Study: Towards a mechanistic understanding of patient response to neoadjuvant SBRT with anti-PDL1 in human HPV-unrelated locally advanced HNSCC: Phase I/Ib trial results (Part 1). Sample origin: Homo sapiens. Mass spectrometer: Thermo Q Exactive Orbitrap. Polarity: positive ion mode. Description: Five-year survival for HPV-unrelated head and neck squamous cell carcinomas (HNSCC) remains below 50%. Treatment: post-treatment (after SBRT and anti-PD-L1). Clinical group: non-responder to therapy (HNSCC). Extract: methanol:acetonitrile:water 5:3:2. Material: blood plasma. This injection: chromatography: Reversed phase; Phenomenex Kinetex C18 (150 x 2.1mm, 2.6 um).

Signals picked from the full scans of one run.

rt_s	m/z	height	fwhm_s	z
118	832.583	7.0e4	6	-
118	85.029	6.9e4	3	-
118	133.101	6.8e4	6	-
118	123.117	6.5e4	8	-
118	769.554	6.5e4	9	-
118	251.128	5.4e4	3	-
118	789.545	5.4e4	5	-
118	799.666	4.7e4	4	-
118	766.572	4.6e4	2	-
118	834.592	4.6e4	9	-
118	342.779	4.5e4	5	-
118	285.289	4.0e4	1	-
118	809.649	3.8e4	3	-
118	112.040	3.4e4	2	-
118	290.268	3.4e4	2	-
118	174.128	3.1e4	2	-
119	502.292	1.8e5	8	1
119	209.153	6.1e4	10	-
119	800.577	5.7e4	4	-
119	142.086	4.9e4	2	-
119	225.148	4.1e4	3	-
119	330.227	3.7e4	3	-
119	185.117	3.6e4	3	-
119	802.592	3.2e4	4	-
119	766.536	2.9e4	3	-
119	185.077	6.5e4	6	-
119	817.576	4.0e4	7	-
119	458.347	3.8e4	2	-
119	572.370	3.6e4	3	-
119	727.573	3.0e4	3	-
119	207.174	2.5e4	5	-
120	721.556	2.7e5	10	-
120	368.279	1.8e5	2	1
120	277.128	1.6e5	2	-
120	82.639	1.4e5	1	-
120	83.486	1.3e5	2	-
120	322.185	1.2e5	2	-
120	768.552	1.2e5	10	-
120	331.247	1.2e5	2	-
120	214.180	1.1e5	3	-
120	227.164	1.0e5	2	-
120	500.086	9.5e4	4	-
120	203.091	8.8e4	2	-
120	329.269	8.0e4	6	-
120	295.226	7.9e4	5	-
120	321.019	7.0e4	2	-
120	731.540	6.2e4	9	-
120	502.083	5.4e4	4	-
120	272.258	5.3e4	2	-
120	157.049	5.1e4	2	-
120	483.060	5.0e4	4	-
120	235.133	4.6e4	3	-
120	783.633	4.3e4	4	-
120	650.438	4.1e4	6	-
120	183.149	4.0e4	3	-
120	247.096	3.8e4	11	-
120	794.566	3.7e4	8	-
120	830.564	3.5e4	6	-
120	140.070	3.5e4	3	-
120	856.567	3.3e4	6	-
120	225.185	3.2e4	4	-
120	833.585	3.1e4	5	-
120	764.520	2.8e4	4	-
120	160.097	2.6e4	2	-
120	141.127	2.5e4	2	-
120	485.058	2.5e4	1	-
120	84.045	1.8e5	5	-
120	307.028	1.2e5	2	-
120	309.025	8.2e4	2	-
120	163.112	6.3e4	5	-
120	313.237	4.1e4	4	-
120	323.016	4.1e4	1	-
120	828.545	3.3e4	6	-
120	170.117	2.2e4	2	-
120	253.216	2.0e4	2	-
120	356.279	6.8e4	2	-
121	344.279	2.1e5	2	1
121	156.042	3.8e4	4	-
121	423.288	3.5e4	2	-
121	124.076	2.1e4	3	-
121	181.158	2.1e4	4	-
121	254.247	1.1e5	5	-
121	163.075	6.2e4	3	-
121	197.165	3.9e4	5	-
121	322.258	2.7e4	4	-
121	256.263	2.1e4	4	-
121	356.070	1.8e4	2	-
121	357.300	1.8e4	2	-
121	83.077	1.6e4	5	-
121	230.248	2.1e5	2	-
121	214.253	3.3e4	3	-
121	239.127	2.6e4	3	-
122	766.535	2.5e4	4	-
122	83.046	1.7e4	4	-
122	229.179	4.0e4	2	-
122	217.104	3.6e4	8	-
122	338.341	3.1e4	4	-
122	136.022	2.4e4	3	-
122	764.596	2.3e4	5	-
122	755.539	1.9e4	3	-
122	800.613	1.5e4	5	-
122	182.081	1.3e4	4	-
122	526.292	2.2e5	3	1
122	547.359	1.1e5	4	-
122	264.090	9.9e4	3	-
122	83.487	6.9e4	4	-
122	804.550	4.5e4	9	-
122	193.159	4.1e4	3	-
122	207.032	3.1e4	3	-
122	175.148	2.9e4	2	-
122	636.423	2.8e4	4	-
122	329.771	2.3e4	3	-
122	304.299	2.0e4	2	-
122	157.122	1.8e4	3	-
122	139.075	1.6e4	5	-
123	454.292	2.0e5	3	1
123	225.060	1.3e5	2	-
123	85.077	1.2e5	2	-
123	269.258	1.1e5	4	1
123	478.292	8.7e4	4	1
123	368.425	8.3e4	19	-
123	273.253	7.5e4	2	-
123	268.263	7.4e4	5	-
123	191.164	6.8e4	2	-
123	224.067	6.1e4	2	-
123	233.110	5.8e4	2	-
123	109.065	5.4e4	3	-
123	177.164	4.8e4	2	-
123	283.238	3.8e4	2	-
123	250.177	3.4e4	2	-
123	330.246	3.1e4	1	-
123	394.295	2.9e4	2	-
123	279.231	2.7e4	1	-
123	740.521	2.6e4	3	-
123	358.295	2.5e4	2	-
123	483.327	2.3e4	4	-
123	239.164	2.2e4	2	-
123	194.154	2.2e4	6	-
123	766.572	2.2e4	5	-
123	795.570	2.2e4	2	-
123	142.086	1.7e4	2	-
123	162.076	1.5e4	3	-
123	370.295	1.5e5	3	1
124	279.093	2.1e5	2	1
124	450.321	3.6e4	3	-
124	251.127	7.6e4	3	-
124	192.138	4.4e4	2	-
124	213.185	1.6e4	4	-
124	255.206	1.6e4	3	-
124	341.250	1.0e4	3	-
124	209.117	3.2e4	2	-
124	593.333	2.9e4	2	-
124	463.232	2.4e4	2	-
124	792.552	1.4e4	2	-
124	706.589	1.1e4	3	-
124	831.568	1.1e4	4	-
125	83.081	5.3e4	2	-
125	302.305	4.4e4	2	-
125	786.657	4.3e4	4	-
125	90.977	3.2e4	5	-
125	108.081	3.1e4	7	-
125	526.264	2.3e4	3	-
125	225.148	1.8e4	2	-
125	357.278	1.5e4	1	-
125	258.279	1.5e4	2	-
125	283.190	1.2e4	3	-
125	153.138	1.2e4	5	-
125	354.318	1.2e4	3	-
125	776.574	1.2e4	3	-
125	100.113	1.2e4	5	-
125	153.066	1.1e4	3	-
125	753.561	1.1e4	6	-
125	751.593	8.7e3	2	-
125	327.008	3.9e4	2	-
125	311.185	2.9e4	2	-
125	329.005	4.2e4	2	-
125	270.315	1.4e4	3	-
125	331.002	1.4e4	2	-
125	251.000	7.3e3	2	-
125	397.324	5.4e3	4	-
126	305.222	2.6e4	3	-
126	387.193	3.4e4	3	-
126	767.539	8.4e3	3	-
126	150.091	5.9e3	2	-
127	460.269	2.8e5	3	1
127	432.238	2.4e5	3	1
127	177.054	4.2e4	2	-
127	282.279	2.7e4	6	-
127	122.925	2.4e4	2	-
127	129.139	1.7e4	4	-
127	330.228	8.1e3	4	-
127	223.096	7.8e3	3	-
127	465.128	7.8e3	3	-
127	242.925	7.1e3	6	-
127	364.357	6.1e3	4	-
127	309.131	5.7e3	4	-
127	295.190	3.3e4	3	-
127	743.539	6.6e3	4	-
128	225.196	5.0e4	7	1
128	453.167	4.0e4	5	1
